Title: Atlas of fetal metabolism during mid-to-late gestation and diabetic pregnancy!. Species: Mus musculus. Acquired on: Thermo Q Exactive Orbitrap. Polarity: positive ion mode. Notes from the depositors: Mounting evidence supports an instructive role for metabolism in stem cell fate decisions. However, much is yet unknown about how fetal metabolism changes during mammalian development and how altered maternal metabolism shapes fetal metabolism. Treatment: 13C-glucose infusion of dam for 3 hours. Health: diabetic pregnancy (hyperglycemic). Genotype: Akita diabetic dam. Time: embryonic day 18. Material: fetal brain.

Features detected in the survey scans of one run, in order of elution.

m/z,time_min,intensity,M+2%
212.061,0.18,6.3e4,-
167.154,0.18,3.2e4,-
164.128,0.29,3.9e3,-
184.966,0.46,4.3e3,-
212.059,0.52,6.6e4,-
212.126,0.52,6.4e4,-
234.116,0.52,4.9e3,-
255.231,0.52,4.9e3,-
424.362,0.52,4.7e3,-
229.199,0.52,4.5e3,-
118.091,0.52,4.2e3,-
212.129,0.58,6.7e4,-
212.068,0.58,8.5e3,-
147.076,0.58,4.6e3,-
268.103,0.58,4.4e3,-
478.027,0.58,3.8e3,-
212.173,0.64,3.6e4,-
104.083,0.64,7.6e3,-
157.170,0.69,4.8e4,-
213.185,0.69,5.9e3,-
212.131,0.75,3.8e4,-
299.257,0.75,5.0e3,-
104.067,0.75,4.6e3,-
240.122,0.75,4.4e3,-
212.063,0.81,4.9e4,-
194.129,0.81,4.5e3,-
405.222,0.81,4.4e3,-
254.149,0.81,4.4e3,-
204.086,0.81,4.4e3,-
212.120,0.86,6.1e3,-
239.237,0.86,5.6e3,-
234.172,0.86,5.5e3,-
153.050,0.86,5.0e3,-
161.117,0.86,4.3e3,-
218.102,0.98,5.0e3,-
229.126,0.98,4.5e3,-
447.159,0.98,4.2e3,-
335.157,1.03,5.4e3,-
134.081,1.03,5.1e3,-
277.094,1.09,1.2e4,-
201.185,1.09,4.9e3,-
143.070,1.14,4.3e3,-
87.044,1.14,4.2e3,-
388.341,1.14,3.9e3,-
199.096,1.14,3.7e3,-
213.180,1.20,4.6e3,-
212.010,1.26,5.5e4,-
212.059,1.26,2.7e4,-
405.198,1.26,1.1e4,-
147.080,1.26,5.5e3,-
147.076,1.26,5.1e3,-
174.149,1.26,4.7e3,-
315.157,1.31,1.2e5,-
342.201,1.31,2.5e4,-
212.137,1.31,1.7e4,-
400.243,1.37,1.2e5,-
212.015,1.37,8.2e4,-
212.128,1.37,5.6e4,-
672.341,1.42,2.4e5,-
812.543,1.42,1.9e5,-
509.279,1.42,1.7e5,-
389.253,1.47,2.4e5,-
724.526,1.47,1.8e5,-
89.842,1.47,1.8e5,-
441.787,1.47,1.7e5,-
87.063,1.47,1.6e5,-
89.618,1.47,1.6e5,-
536.165,1.47,1.5e5,-
794.603,1.47,1.5e5,-
774.540,1.47,1.4e5,-
834.527,1.47,1.4e5,-
256.850,1.52,2.3e5,-
78.503,1.52,2.3e5,-
718.537,1.52,2.3e5,-
452.394,1.52,2.2e5,-
452.321,1.52,2.2e5,-
718.573,1.52,2.1e5,-
84.396,1.52,2.1e5,-
532.384,1.52,1.9e5,-
676.489,1.52,1.8e5,-
468.389,1.52,1.7e5,-
744.553,1.52,1.7e5,-
496.420,1.52,1.6e5,-
570.456,1.52,1.6e5,-
729.589,1.52,1.5e5,-
81.617,1.52,1.4e5,-
81.618,1.52,1.4e5,-
84.732,1.52,1.2e5,-
87.399,1.52,1.1e5,-
408.368,1.57,2.3e5,-
488.357,1.57,2.1e5,-
306.299,1.57,1.9e5,-
557.503,1.57,1.8e5,-
71.085,1.57,1.8e5,-
391.283,1.57,1.8e5,-
719.575,1.57,1.7e5,-
296.294,1.57,1.7e5,-
561.886,1.57,1.6e5,-
226.216,1.57,1.6e5,-
182.154,1.57,1.5e5,-
